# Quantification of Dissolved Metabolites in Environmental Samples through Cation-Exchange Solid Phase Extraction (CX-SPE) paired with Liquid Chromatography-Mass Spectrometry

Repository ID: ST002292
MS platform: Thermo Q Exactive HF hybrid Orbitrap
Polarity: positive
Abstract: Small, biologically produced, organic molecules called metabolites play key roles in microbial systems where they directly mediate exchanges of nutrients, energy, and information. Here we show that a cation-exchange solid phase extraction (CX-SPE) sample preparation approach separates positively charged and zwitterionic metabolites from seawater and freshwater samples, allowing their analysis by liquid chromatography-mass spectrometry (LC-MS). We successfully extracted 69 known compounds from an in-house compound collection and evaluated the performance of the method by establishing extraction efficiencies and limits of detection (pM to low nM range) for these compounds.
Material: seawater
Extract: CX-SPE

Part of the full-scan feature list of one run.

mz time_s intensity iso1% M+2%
105.045 599 8.6e4 - -
135.102 599 1.9e4 - -
397.580 599 1.7e4 - -
430.023 600 3.1e4 - -
128.071 600 1.9e4 - -
109.102 600 1.7e4 - -
139.098 600 1.4e4 - -
610.264 600 1.3e4 - -
107.050 601 5.2e4 - -
429.198 601 2.8e4 - -
475.705 601 2.6e4 - -
160.133 601 2.0e4 - -
173.071 601 1.9e4 - -
350.612 601 1.8e4 - -
146.081 601 1.5e4 - -
224.092 601 1.4e4 - -
63.027 602 4.1e4 - -
340.619 602 2.6e4 - -
300.885 602 2.3e4 - -
313.996 602 2.0e4 - -
230.150 602 1.6e4 - -
318.301 602 1.6e4 - -
401.207 602 1.5e4 - -
316.015 602 1.5e4 - -
281.150 602 1.4e4 - -
136.047 603 7.2e4 - -
136.021 603 5.9e4 - -
88.022 603 2.1e4 - -
98.097 603 2.1e4 - -
515.988 603 2.0e4 - -
120.056 603 1.8e4 - -
452.321 603 1.8e4 - -
150.112 603 1.7e4 - -
158.118 603 1.6e4 - -
103.956 603 1.5e4 - -
539.227 604 6.8e4 - -
296.052 604 4.1e4 - -
162.076 604 2.0e4 - -
97.065 604 1.9e4 - -
456.156 604 1.7e4 - -
371.092 604 1.7e4 - -
379.592 604 1.6e4 - -
154.086 604 1.6e4 - -
146.118 605 7.2e4 - -
487.079 605 3.4e4 - -
128.057 605 2.4e4 - -
411.260 605 1.6e4 - -
201.087 605 1.4e4 - -
239.149 605 1.4e4 - -
126.077 606 2.4e4 - -
348.134 606 1.8e4 - -
185.129 606 1.6e4 - -
122.060 607 1.8e4 - -
108.081 607 1.6e4 - -
115.095 607 1.4e4 - -
336.180 608 1.9e4 - -
166.086 608 1.4e4 - -
82.053 608 1.3e4 - -
120.066 609 8.4e4 - -
236.149 609 6.0e4 - -
275.991 609 5.2e4 - -
336.326 609 2.5e4 - -
170.027 609 2.3e4 - -
505.221 609 1.9e4 - -
317.171 609 1.5e4 - -
195.113 609 1.3e4 - -
227.222 610 1.9e4 - -
397.398 610 1.6e4 - -
129.139 610 1.5e4 - -
106.053 611 4.3e4 - -
214.126 611 2.5e4 - -
180.044 611 2.0e4 - -
218.211 611 1.4e4 - -
150.091 613 1.9e4 - -
220.133 613 1.6e4 - -
181.170 613 1.5e4 - -
161.096 613 1.4e4 - -
239.026 614 3.7e4 - -
224.100 614 2.4e4 - -
358.162 614 2.2e4 - -
250.178 614 1.8e4 - -
215.088 614 1.5e4 - -
152.071 614 1.3e4 - -
415.132 615 2.2e4 - -
257.037 615 2.1e4 - -
227.139 615 1.7e4 - -
170.096 615 1.4e4 - -
136.076 617 1.7e4 - -
152.029 617 6.7e4 - -
385.099 617 4.3e4 - -
98.985 617 1.7e4 - -
150.112 617 1.7e4 - -
157.097 619 8.9e4 - -
123.092 619 8.6e4 - -
204.125 619 8.6e4 - -
134.071 619 8.5e4 - -
89.035 619 8.3e4 - -
96.056 619 7.2e4 - -
123.056 619 7.1e4 - -
226.122 619 7.1e4 - -
108.056 619 7.0e4 - -
229.119 619 7.0e4 - -
76.076 619 6.9e4 - -
187.098 619 6.1e4 - -
155.082 619 6.1e4 - -
162.103 619 5.9e4 - -
86.072 619 5.6e4 - -
230.140 619 5.4e4 - -
153.102 619 5.2e4 - -
91.051 619 5.1e4 - -
168.077 619 4.9e4 - -
164.118 619 4.8e4 - -
137.107 619 4.6e4 - -
273.146 619 4.6e4 - -
121.076 619 4.5e4 - -
420.121 619 4.2e4 - -
130.061 619 4.1e4 - -
245.114 619 4.0e4 - -
135.067 619 3.8e4 - -
244.119 619 3.7e4 - -
138.055 619 3.7e4 - -
153.066 619 3.4e4 - -
96.081 619 3.4e4 - -
176.139 619 3.0e4 - -
239.149 619 2.9e4 - -
147.076 619 2.7e4 - -
245.150 619 2.7e4 - -
157.134 619 2.7e4 - -
232.119 620 8.9e4 - -
153.077 620 8.5e4 - -
447.692 620 8.2e4 - -
189.114 620 7.3e4 - -
216.124 620 7.3e4 - -
176.093 620 6.8e4 - -
252.144 620 6.7e4 - -
139.123 620 6.1e4 - -
218.103 620 5.9e4 - -
159.113 620 4.9e4 - -
169.097 620 4.6e4 - -
174.087 620 4.6e4 - -
243.135 620 4.4e4 - -
137.071 620 4.2e4 - -
132.077 620 4.1e4 - -
195.088 620 4.0e4 - -
161.092 620 4.0e4 - -
246.134 620 3.8e4 - -
203.103 620 3.5e4 - -
216.096 620 3.2e4 - -
266.173 620 3.1e4 - -
226.108 620 2.7e4 - -
175.108 620 2.6e4 - -
194.129 620 2.6e4 - -
284.161 620 2.3e4 - -
134.081 621 3.8e4 - -
141.955 621 2.8e4 - -
353.042 622 3.3e4 - -
247.166 622 2.0e4 - -
217.107 622 1.8e4 - -
281.150 622 1.5e4 - -
351.991 624 2.3e4 - -
214.127 624 2.0e4 - -
148.112 624 1.7e4 - -
157.170 624 1.7e4 - -
129.139 624 1.4e4 - -
135.044 625 1.6e4 - -
195.076 625 1.5e4 - -
335.158 626 1.7e4 - -
561.082 626 1.6e4 - -
193.002 626 1.5e4 - -
243.150 626 1.4e4 - -
98.097 627 1.5e4 - -
232.062 628 2.2e4 - -
249.124 628 1.9e4 - -
237.076 628 1.8e4 - -
302.305 628 1.5e4 - -
77.039 628 1.5e4 - -
144.102 629 4.7e4 - -
371.092 629 1.9e4 - -
136.994 629 1.7e4 - -
136.022 630 5.5e4 - -
186.222 630 1.6e4 - -
98.061 631 1.8e4 - -
299.160 632 1.7e4 - -
136.076 632 1.6e4 - -
251.223 632 1.4e4 - -
314.018 633 4.0e4 - -
469.705 633 3.2e4 - -
88.088 633 2.0e4 - -
134.118 633 1.8e4 - -
504.125 633 1.7e4 - -
316.015 633 1.7e4 - -
353.207 634 1.9e4 - -
515.988 634 1.9e4 - -
227.220 634 1.7e4 - -
421.173 634 1.6e4 - -
336.862 634 1.4e4 - -
166.975 635 8.1e4 - -
368.601 635 2.0e4 - -
84.081 635 1.4e4 - -
106.053 635 4.8e4 - -
112.040 635 2.1e4 - -
202.180 635 1.6e4 - -
112.072 637 2.6e4 - -
141.077 637 2.1e4 - -
176.140 637 2.0e4 - -
127.050 637 1.8e4 - -
335.979 637 1.7e4 - -
379.592 637 1.7e4 - -
224.100 637 1.6e4 - -
413.267 637 1.5e4 - -
86.097 637 1.5e4 - -
193.053 638 2.4e4 - -
230.248 638 2.4e4 - -
94.042 638 2.3e4 - -
369.101 638 2.0e4 - -
173.129 638 1.9e4 - -
352.047 638 3.7e4 - -
475.705 638 3.0e4 - -
84.058 638 2.6e4 - -
421.200 638 2.1e4 - -
448.693 638 2.0e4 - -
318.301 638 1.4e4 - -
256.059 639 7.0e4 - -
179.056 639 5.4e4 - -
422.184 639 1.9e4 - -
525.106 639 1.7e4 - -
158.071 639 1.6e4 - -
108.081 639 1.5e4 - -
180.102 639 1.5e4 - -
135.044 639 1.4e4 - -
397.974 640 1.7e4 - -
176.128 640 1.4e4 - -
141.074 641 6.5e4 - -
131.163 641 1.7e4 - -
128.071 641 1.5e4 - -
229.199 642 1.5e4 - -
152.118 642 1.5e4 - -
261.121 642 1.4e4 - -
398.000 642 1.4e4 - -
135.102 643 1.5e4 - -
133.062 644 2.5e4 - -
215.103 644 1.4e4 - -
448.193 645 3.0e4 - -
214.127 645 2.0e4 - -
340.042 645 1.7e4 - -
452.322 645 1.6e4 - -
103.956 646 1.6e4 - -
217.107 646 1.6e4 - -
506.040 648 1.5e4 - -
136.022 649 5.4e4 - -
275.278 649 2.0e4 - -
138.055 649 1.6e4 - -
178.986 649 1.5e4 - -
212.901 649 1.4e4 - -
148.112 650 1.7e4 - -
416.373 650 1.6e4 - -
175.108 650 1.6e4 - -
220.133 650 1.4e4 - -
112.062 651 6.1e4 - -
124.040 651 4.6e4 - -
144.081 651 2.2e4 - -
120.081 651 2.1e4 - -
229.072 651 1.8e4 - -
84.081 651 1.7e4 - -
150.091 651 1.7e4 - -
273.146 651 1.6e4 - -
134.097 651 1.6e4 - -
164.107 651 1.5e4 - -
127.050 651 1.5e4 - -
120.056 652 3.1e4 - -
97.051 652 2.2e4 - -
106.066 652 1.9e4 - -
70.041 652 1.8e4 - -
401.248 652 1.7e4 - -
374.029 652 1.7e4 - -
233.915 652 1.3e4 - -
108.045 653 1.8e4 - -
177.030 654 1.9e4 - -
108.081 654 1.7e4 - -
106.053 655 4.8e4 - -
126.078 655 2.6e4 - -
370.108 655 2.3e4 - -
132.066 655 2.0e4 - -
209.154 655 1.6e4 - -
422.184 655 1.6e4 - -
175.098 655 1.5e4 - -
194.997 655 1.4e4 - -
77.039 655 1.4e4 - -
348.126 656 3.2e4 - -
678.996 656 1.8e4 - -
399.891 656 1.4e4 - -
411.260 656 1.3e4 - -
137.038 657 5.9e4 - -
233.124 657 2.6e4 - -
68.050 657 1.6e4 - -
133.064 658 2.3e4 - -
343.054 658 2.0e4 - -
233.112 658 1.9e4 - -
227.220 658 1.5e4 - -
245.150 658 1.4e4 - -
113.046 658 1.4e4 - -
122.060 659 2.0e4 - -
195.088 659 1.6e4 - -
186.222 659 1.5e4 - -
167.154 659 1.4e4 - -
158.097 659 1.4e4 - -
315.301 659 1.4e4 - -
180.113 659 1.4e4 - -
150.113 659 1.3e4 - -
407.050 661 1.4e4 - -
206.103 665 2.2e4 - -
100.051 665 1.9e4 - -
102.067 666 6.0e4 - -
141.074 666 4.6e4 - -
147.077 666 3.9e4 - -
107.967 666 2.8e4 - -
121.029 666 2.0e4 - -
134.081 666 1.7e4 - -
398.000 666 1.5e4 - -
86.072 666 1.5e4 - -
105.045 667 8.5e4 - -
209.043 667 2.3e4 - -
250.178 667 2.1e4 - -
79.042 667 2.1e4 - -
207.124 667 1.5e4 - -
106.053 667 4.1e4 - -
130.050 667 2.8e4 - -
402.016 667 1.9e4 - -
397.398 667 1.6e4 - -
202.934 667 1.4e4 - -
153.066 667 1.3e4 - -
120.941 668 1.4e4 - -
89.108 670 1.4e4 - -
292.876 671 2.0e4 - -
245.113 671 1.8e4 - -
169.097 671 1.5e4 - -
250.892 671 1.5e4 - -
335.158 671 1.4e4 - -
452.322 671 1.4e4 - -
261.121 671 1.3e4 - -
135.044 672 1.7e4 - -
225.087 672 1.5e4 - -
489.991 672 1.5e4 - -
432.238 673 2.2e4 - -
140.034 675 2.9e4 - -
105.034 675 1.5e4 - -
174.113 675 1.4e4 - -
159.113 677 1.7e4 - -
227.219 678 1.4e4 - -
151.062 679 4.6e4 - -
135.102 680 1.6e4 - -
63.064 680 1.4e4 - -
213.094 681 4.5e4 - -
98.985 682 1.6e4 - -
130.098 683 6.5e4 - -
107.967 683 2.6e4 - -
86.072 683 1.8e4 - -
160.108 683 1.7e4 - -
304.176 683 1.5e4 - -
102.067 684 7.8e4 - -
180.109 684 4.0e4 - -
128.118 684 2.8e4 - -
200.103 684 1.5e4 - -
153.102 684 1.4e4 - -
285.229 684 1.3e4 - -
141.074 685 7.4e4 - -
154.097 685 3.7e4 - -
181.109 685 2.2e4 - -
135.055 685 1.7e4 - -
179.093 685 1.7e4 - -
162.103 685 1.5e4 - -
134.071 685 1.4e4 - -
82.053 685 1.4e4 - -
114.103 686 8.7e4 - -
99.092 686 6.2e4 - -
100.087 686 5.2e4 - -
137.082 686 4.1e4 - -
101.108 686 3.9e4 - -
114.067 686 3.9e4 - -
116.082 686 3.8e4 - -
169.109 686 3.6e4 - -
153.114 686 3.5e4 - -
100.051 686 3.3e4 - -
99.067 686 3.1e4 - -
139.098 686 2.8e4 - -
170.093 686 2.7e4 - -
155.093 686 2.6e4 - -
156.113 686 2.3e4 - -
184.108 686 2.1e4 - -
141.102 686 2.1e4 - -
123.067 686 1.8e4 - -
152.118 686 1.8e4 - -
113.083 686 1.7e4 - -
178.108 686 1.7e4 - -
141.066 686 1.6e4 - -
175.098 686 1.5e4 - -
170.129 686 1.5e4 - -
128.071 686 1.3e4 - -
154.134 686 1.3e4 - -
397.974 687 1.3e4 - -
